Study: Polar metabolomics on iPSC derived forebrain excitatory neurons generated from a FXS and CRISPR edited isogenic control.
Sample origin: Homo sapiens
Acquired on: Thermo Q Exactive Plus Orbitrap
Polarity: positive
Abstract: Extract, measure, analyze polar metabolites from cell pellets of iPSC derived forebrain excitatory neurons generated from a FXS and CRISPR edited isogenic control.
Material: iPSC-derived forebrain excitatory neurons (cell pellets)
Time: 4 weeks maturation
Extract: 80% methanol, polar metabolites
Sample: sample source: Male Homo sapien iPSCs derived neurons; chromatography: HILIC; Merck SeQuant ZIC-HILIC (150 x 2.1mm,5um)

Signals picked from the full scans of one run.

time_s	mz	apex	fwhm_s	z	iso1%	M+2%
291	194.137	5.5e4	17	-	-	-
291	184.108	5.0e4	16	-	-	-
291	181.097	4.5e4	19	-	-	-
293	101.071	2.7e5	108	-	-	-
293	193.095	2.1e5	23	-	-	-
293	125.082	2.0e5	247	-	-	-
293	236.073	1.9e5	33	-	-	-
293	150.077	1.7e5	179	-	-	-
293	146.118	1.6e5	35	-	-	-
293	179.093	1.5e5	132	-	-	-
293	228.232	1.4e5	199	-	-	-
293	237.087	1.2e5	19	-	-	-
293	169.097	1.1e5	51	-	-	-
293	137.071	9.0e4	88	-	-	-
293	85.029	8.5e4	12	-	-	-
293	117.066	8.2e4	107	-	-	-
293	291.049	7.4e4	16	-	-	-
293	130.098	7.3e4	104	-	-	-
293	166.061	7.1e4	9	-	-	-
293	135.067	6.9e4	101	-	-	-
293	129.139	5.9e4	80	-	-	-
293	192.088	4.9e4	9	-	-	-
293	272.185	4.2e4	14	-	-	-
294	86.061	4.1e5	33	-	-	-
294	99.056	2.6e5	78	-	-	-
294	241.154	1.8e5	82	-	-	-
294	252.048	1.7e5	32	-	-	-
294	345.087	1.3e5	20	-	-	-
294	212.084	1.3e5	7	-	-	-
294	120.066	1.2e5	24	-	-	-
294	244.097	8.8e4	22	-	-	-
294	170.092	8.4e4	68	-	-	-
294	126.055	8.4e4	134	-	-	-
294	172.112	7.9e4	46	-	-	-
294	131.082	6.6e4	46	-	-	-
294	142.948	5.4e4	20	-	-	-
295	166.072	1.9e5	13	-	-	-
295	120.069	1.2e5	19	-	-	-
295	271.143	1.0e5	24	-	-	-
295	584.172	9.5e4	19	-	-	-
295	518.214	9.4e4	14	-	-	-
295	139.988	9.2e4	100	-	-	-
295	259.190	8.8e4	61	-	-	-
295	215.094	7.0e4	17	-	-	-
297	121.065	2.2e5	16	-	-	-
297	397.111	2.2e5	23	-	-	-
297	277.199	2.1e5	207	-	-	-
297	418.112	1.7e5	19	-	-	-
297	140.969	1.5e5	10	-	-	-
297	404.218	1.5e5	17	-	-	-
297	87.092	1.5e5	171	-	-	-
297	409.067	1.4e5	13	-	-	-
297	369.112	1.3e5	17	-	-	-
297	145.097	1.2e5	88	-	-	-
297	548.296	1.0e5	17	-	-	-
297	161.107	1.0e5	11	-	-	-
297	391.094	9.7e4	19	-	-	-
297	157.097	9.3e4	187	-	-	-
297	185.128	7.6e4	52	-	-	-
297	105.074	7.0e4	40	-	-	-
297	79.054	5.3e4	9	-	-	-
298	188.068	4.1e5	14	-	-	-
298	102.047	3.0e5	13	-	-	-
298	119.073	2.7e5	7	-	-	-
298	148.076	2.3e5	14	-	-	-
298	214.099	1.8e5	26	-	-	-
298	77.039	1.6e5	10	-	-	-
298	249.160	1.1e5	22	-	-	-
298	400.102	5.5e4	12	-	-	-
300	734.569	3.9e5	19	1	45	-
300	172.116	3.3e5	100	-	-	-
300	387.085	1.4e5	11	-	-	-
300	158.081	1.1e5	59	-	-	-
300	762.598	1.1e5	22	-	-	-
300	141.102	1.1e5	46	-	-	-
300	144.077	7.8e4	13	-	-	-
300	786.599	7.1e4	11	-	-	-
300	244.063	7.0e4	19	-	-	-
300	72.045	6.5e4	98	-	-	-
300	162.091	6.5e4	13	-	-	-
301	105.070	3.6e5	20	-	-	-
301	760.584	3.5e5	20	1	35	-
301	184.073	2.5e5	30	-	-	-
301	421.138	2.3e5	24	-	-	-
301	93.070	2.0e5	16	-	-	-
301	120.038	1.7e5	14	-	-	-
301	325.191	1.2e5	20	-	-	-
301	164.082	1.2e5	179	-	-	-
301	196.097	9.0e4	35	-	-	-
301	446.168	8.6e4	29	-	-	-
301	140.071	6.5e4	72	-	-	-
301	703.574	5.1e4	17	-	-	-
303	207.113	3.9e5	16	-	-	-
303	222.116	3.1e5	24	-	-	-
303	127.050	1.2e5	100	-	-	-
303	126.091	1.2e5	26	-	-	-
303	169.072	1.2e5	50	-	-	-
303	155.082	1.1e5	53	-	-	-
303	732.552	1.1e5	22	-	-	-
303	92.058	1.1e5	14	-	-	-
303	118.082	9.6e4	16	-	-	-
303	204.102	9.4e4	27	-	-	-
303	333.148	9.0e4	14	-	-	-
303	353.207	6.9e4	22	-	-	-
303	423.183	6.9e4	33	-	-	-
303	169.108	6.1e4	33	-	-	-
303	181.097	5.4e4	33	-	-	-
303	238.180	4.7e4	13	-	-	-
304	235.080	3.8e5	33	-	-	-
304	268.133	2.9e5	17	-	-	-
304	125.108	2.0e5	279	-	-	-
304	220.040	1.9e5	36	-	-	-
304	192.102	1.7e5	24	-	-	-
304	154.053	1.5e5	22	-	-	-
304	230.046	1.3e5	19	-	-	-
304	139.087	1.2e5	166	-	-	-
304	122.081	1.2e5	51	-	-	-
304	120.091	1.0e5	35	-	-	-
304	280.121	9.4e4	16	-	-	-
304	193.108	9.4e4	113	-	-	-
304	170.065	8.4e4	53	-	-	-
304	227.103	5.4e4	59	-	-	-
306	114.092	2.4e5	46	-	-	-
306	96.056	6.7e4	68	-	-	-
306	196.133	5.9e4	32	-	-	-
306	226.024	5.8e4	9	-	-	-
306	218.117	5.5e4	13	-	-	-
306	245.060	5.4e4	12	-	-	-
307	177.077	5.4e4	29	-	-	-
307	142.061	4.9e4	20	-	-	-
307	135.092	4.4e4	22	-	-	-
308	156.042	5.0e5	127	-	-	-
308	144.066	4.8e5	22	1	8	-
308	445.165	4.6e5	27	-	-	-
308	139.098	3.3e5	14	-	-	-
308	122.097	1.7e5	63	-	-	-
308	136.076	1.6e5	32	-	-	-
308	294.155	1.6e5	32	-	-	-
308	178.086	1.1e5	26	-	-	-
308	289.162	1.1e5	25	-	-	-
308	138.055	8.5e4	30	-	-	-
308	178.098	7.7e4	9	-	-	-
308	108.081	7.1e4	27	-	-	-
308	135.067	6.8e4	26	-	-	-
308	264.195	4.2e4	16	-	-	-
308	304.212	3.9e4	7	-	-	-
310	330.060	3.6e5	17	-	-	-
310	114.055	1.1e5	29	-	-	-
310	276.144	9.4e4	20	-	-	-
310	253.121	8.4e4	13	-	-	-
310	205.108	6.2e4	27	-	-	-
310	283.165	5.9e4	25	-	-	-
310	236.128	5.9e4	13	-	-	-
310	124.041	5.2e4	10	-	-	-
310	782.566	4.8e4	9	-	-	-
310	184.181	4.5e4	14	-	-	-
310	186.087	3.9e4	9	-	-	-
310	194.104	3.9e4	14	-	-	-
310	183.113	3.9e4	10	-	-	-
311	156.102	5.0e4	23	-	-	-
311	113.060	4.4e4	19	-	-	-
313	149.082	1.7e5	50	-	-	-
313	250.043	9.9e4	13	-	-	-
313	203.121	7.6e4	25	-	-	-
313	144.138	5.0e4	22	-	-	-
313	206.154	3.8e4	19	-	-	-
313	421.173	3.4e4	17	-	-	-
314	144.982	3.8e5	85	-	-	-
314	159.028	3.7e5	16	-	-	-
314	461.167	1.2e5	13	-	-	-
314	118.091	1.1e5	27	-	-	-
314	232.118	9.6e4	25	-	-	-
314	172.133	8.3e4	32	-	-	-
314	191.093	6.6e4	25	-	-	-
314	104.111	6.4e4	16	-	-	-
314	153.066	5.6e4	25	-	-	-
314	223.154	5.6e4	27	-	-	-
314	109.101	4.2e4	23	-	-	-
316	156.991	1.5e5	38	-	-	-
316	266.054	1.3e5	16	-	-	-
316	176.093	6.3e4	20	-	-	-
316	184.108	5.2e4	22	-	-	-
316	195.113	5.2e4	15	-	-	-
316	225.123	5.1e4	15	-	-	-
316	113.048	4.7e4	13	-	-	-
316	175.002	4.4e4	13	-	-	-
316	177.139	3.6e4	10	-	-	-
316	182.104	3.2e4	10	-	-	-
317	128.954	4.4e5	15	-	-	-
317	217.097	1.9e5	19	-	-	-
317	455.188	1.7e5	12	-	-	-
317	244.118	7.4e4	25	-	-	-
317	393.297	5.0e4	19	-	-	-
319	117.139	4.5e5	15	-	-	-
319	200.184	1.3e5	192	-	-	-
319	89.108	9.4e4	49	-	-	-
319	153.077	7.6e4	35	-	-	-
319	212.033	7.4e4	12	-	-	-
319	105.104	3.1e4	19	-	-	-
320	118.083	1.3e5	16	-	-	-
320	405.199	1.0e5	23	-	-	-
320	245.136	7.9e4	22	-	-	-
320	217.118	5.8e4	17	-	-	-
320	122.060	5.6e4	29	-	-	-
320	98.080	5.1e4	19	-	-	-
320	157.989	5.1e4	25	-	-	-
320	141.051	4.8e4	19	-	-	-
320	116.082	4.4e4	13	-	-	-
320	147.055	3.5e4	13	-	-	-
320	162.091	3.5e4	12	-	-	-
321	228.098	2.5e5	20	-	-	-
321	262.165	1.6e5	22	-	-	-
321	169.076	1.6e5	14	-	-	-
321	119.086	8.5e4	43	-	-	-
321	182.092	6.3e4	30	-	-	-
321	161.082	4.9e4	13	-	-	-
321	335.158	4.0e4	13	-	-	-
323	118.090	8.2e4	20	-	-	-
323	164.930	5.8e4	25	-	-	-
323	245.150	5.3e4	27	-	-	-
323	118.092	5.1e4	19	-	-	-
323	160.076	3.8e4	13	-	-	-
324	176.066	1.1e5	12	-	-	-
324	217.155	9.5e4	17	-	-	-
324	284.197	8.2e4	29	-	-	-
324	98.097	5.5e4	22	-	-	-
324	149.071	5.4e4	16	-	-	-
324	154.061	4.7e4	12	-	-	-
324	112.040	4.6e4	22	-	-	-
324	149.096	4.0e4	16	-	-	-
326	130.050	3.8e5	16	-	-	-
326	107.967	1.5e5	12	-	-	-
326	132.107	1.3e5	6	-	-	-
326	84.045	1.0e5	19	-	-	-
326	132.106	8.7e4	10	-	-	-
326	142.948	6.3e4	26	-	-	-
326	164.071	4.1e4	12	-	-	-
327	319.055	9.0e4	14	-	-	-
327	209.092	7.0e4	10	-	-	-
327	141.077	5.1e4	23	-	-	-
327	132.095	4.9e4	10	-	-	-
327	96.081	4.3e4	30	-	-	-
329	146.980	2.9e5	39	-	-	-
329	129.139	1.7e5	23	-	-	-
329	132.097	1.4e5	9	-	-	-
329	428.275	7.9e4	25	-	-	-
329	170.129	6.0e4	27	-	-	-
329	82.066	4.7e4	16	-	-	-
329	210.196	4.5e4	19	-	-	-
329	95.086	3.8e4	13	-	-	-
330	370.233	8.6e4	12	-	-	-
330	168.150	8.1e4	30	-	-	-
330	221.092	7.8e4	10	-	-	-
330	232.108	7.5e4	12	-	-	-
330	102.055	5.6e4	40	-	-	-
330	183.149	5.5e4	12	-	-	-
330	156.981	5.2e4	20	-	-	-
330	129.055	4.3e4	7	-	-	-
332	472.176	3.3e5	10	-	-	-
332	137.071	7.5e4	30	-	-	-
333	781.249	1.7e5	9	-	-	-
333	198.068	1.7e5	13	-	-	-
333	150.103	1.3e5	10	-	-	-
333	164.093	1.2e5	33	-	-	-
333	111.068	8.9e4	7	-	-	-
333	139.988	8.7e4	30	-	-	-
334	220.069	4.2e5	16	-	-	-
334	130.123	3.9e5	83	-	-	-
334	111.056	3.6e5	56	-	-	-
334	710.275	3.2e5	7	-	-	-
334	168.077	3.0e5	14	-	-	-
334	134.071	2.8e5	21	-	-	-
334	138.066	2.7e5	23	-	-	-
334	154.097	2.2e5	26	-	-	-
334	198.124	2.2e5	11	-	-	-
334	137.082	2.1e5	13	-	-	-
334	170.092	1.3e5	10	-	-	-
334	208.133	1.2e5	39	-	-	-
334	155.093	6.6e4	33	-	-	-
336	534.123	3.7e5	23	-	-	-
336	342.169	3.2e5	16	-	-	-
336	239.072	2.4e5	6	-	-	-
336	111.069	1.8e5	13	-	-	-
336	97.992	1.5e5	10	-	-	-
336	126.103	1.2e5	184	-	-	-
336	88.113	1.1e5	39	-	-	-
336	158.118	1.0e5	7	-	-	-
337	85.029	2.4e5	23	-	-	-
337	771.222	1.8e5	20	-	-	-
337	179.064	1.8e5	209	-	-	-
339	239.149	2.4e5	10	-	-	-
339	213.123	1.8e5	10	-	-	-
339	82.052	1.3e5	23	-	-	-
340	198.057	3.1e5	7	-	-	-
340	197.997	2.9e5	16	-	-	-
340	198.178	2.4e5	20	-	-	-
340	115.076	1.4e5	18	-	-	-
342	216.087	4.6e5	11	-	-	-
342	239.066	4.6e5	10	-	-	-
342	157.080	4.4e5	13	-	-	-
342	515.160	3.6e5	13	-	-	-
342	953.401	3.1e5	16	-	-	-
342	105.045	2.2e5	11	-	-	-
342	607.238	1.8e5	17	-	-	-
342	145.050	1.4e5	13	-	-	-
343	406.167	3.5e5	7	-	-	-
343	235.075	2.1e5	26	-	-	-
343	734.276	1.8e5	20	-	-	-
343	312.195	1.6e5	13	-	-	-
344	132.095	3.9e5	11	-	-	-
344	242.098	1.9e5	17	-	-	-
344	157.134	1.2e5	13	-	-	-
346	173.128	4.5e5	18	-	-	-
346	106.087	4.4e5	26	-	-	-
346	99.091	3.7e5	11	-	-	-
346	535.120	3.6e5	26	-	-	-
346	152.037	3.1e5	13	-	-	-
346	132.116	2.7e5	13	-	-	-
346	186.124	1.7e5	50	-	-	-
347	174.149	3.7e5	20	-	-	-
347	239.129	3.2e5	10	-	-	-
347	299.044	2.0e5	33	-	-	-
347	221.095	1.9e5	18	-	-	-
349	297.159	4.0e5	23	-	-	-
349	80.050	3.8e5	17	-	-	-
349	87.094	3.4e5	9	-	-	-
349	237.091	1.9e5	26	-	-	-
349	409.211	1.9e5	11	-	-	-
350	734.569	1.5e5	24	-	-	-
350	198.112	1.4e5	51	-	-	-
351	133.099	4.6e5	13	-	-	-
351	163.098	1.4e5	49	-	-	-
351	152.057	1.3e5	7	-	-	-
351	167.090	9.8e4	17	-	-	-
353	86.094	4.6e5	9	-	-	-
353	132.109	4.0e5	13	-	-	-
353	263.084	3.6e5	36	-	-	-
353	79.042	2.8e5	20	-	-	-
353	86.101	2.7e5	7	-	-	-
353	155.118	2.5e5	33	-	-	-
353	127.073	1.4e5	17	-	-	-
353	132.054	1.3e5	10	-	-	-
354	753.251	3.0e5	27	1	45	-
354	137.046	1.3e5	21	-	-	-
354	151.057	8.1e4	9	-	-	-
356	759.267	4.0e5	17	1	38	-
356	388.157	3.6e5	13	-	-	-
356	139.123	1.8e5	65	-	-	-
356	370.233	1.5e5	14	-	-	-
357	710.274	3.2e5	14	1	31	-
357	302.114	3.0e5	27	-	-	-
357	298.154	2.7e5	30	-	-	-
357	188.061	1.5e5	13	-	-	-
357	781.248	1.2e5	10	-	-	-
357	259.190	6.1e4	36	-	-	-
359	521.169	3.2e5	17	-	-	-
359	280.139	1.9e5	19	-	-	-
359	543.150	1.6e5	9	-	-	-
359	164.092	1.3e5	19	-	-	-
359	255.101	1.2e5	16	-	-	-
359	262.128	1.0e5	10	-	-	-
359	656.211	1.0e5	7	-	-	-
359	223.075	9.8e4	10	-	-	-
359	114.055	7.6e4	46	-	-	-
359	143.073	7.5e4	14	-	-	-
359	167.093	7.5e4	51	-	-	-
359	223.154	4.8e4	46	-	-	-
360	132.081	4.5e5	16	-	-	-
360	115.087	4.0e5	17	-	-	-
360	102.055	3.2e5	16	-	-	-
360	170.060	1.9e5	16	-	-	-
360	206.025	1.9e5	35	-	-	-
360	137.082	1.7e5	39	-	-	-
360	134.118	1.6e5	25	-	-	-
360	732.255	1.3e5	6	-	-	-
360	153.102	1.2e5	56	-	-	-
360	189.067	1.1e5	9	-	-	-
360	678.193	1.1e5	10	1	49	-
360	158.118	1.1e5	19	-	-	-
360	160.076	8.9e4	13	-	-	-
360	118.081	8.7e4	17	-	-	-
360	104.110	6.5e4	12	-	-	-
360	234.149	5.5e4	33	-	-	-
360	192.138	5.0e4	7	-	-	-
360	113.091	4.7e4	32	-	-	-
362	190.107	3.8e5	130	-	-	-
362	74.061	1.8e5	68	-	-	-
362	189.087	1.8e5	13	-	-	-
362	494.157	1.5e5	9	-	-	-
362	212.106	1.5e5	14	-	-	-
362	168.149	1.4e5	43	-	-	-
362	420.117	1.2e5	20	-	-	-
362	175.087	1.1e5	23	-	-	-
362	84.045	1.1e5	13	-	-	-
362	195.088	9.6e4	20	-	-	-
362	204.066	8.8e4	33	-	-	-
362	212.128	7.9e4	10	-	-	-
362	169.097	7.4e4	42	-	-	-
362	142.065	7.3e4	12	-	-	-
362	155.054	6.6e4	7	-	-	-
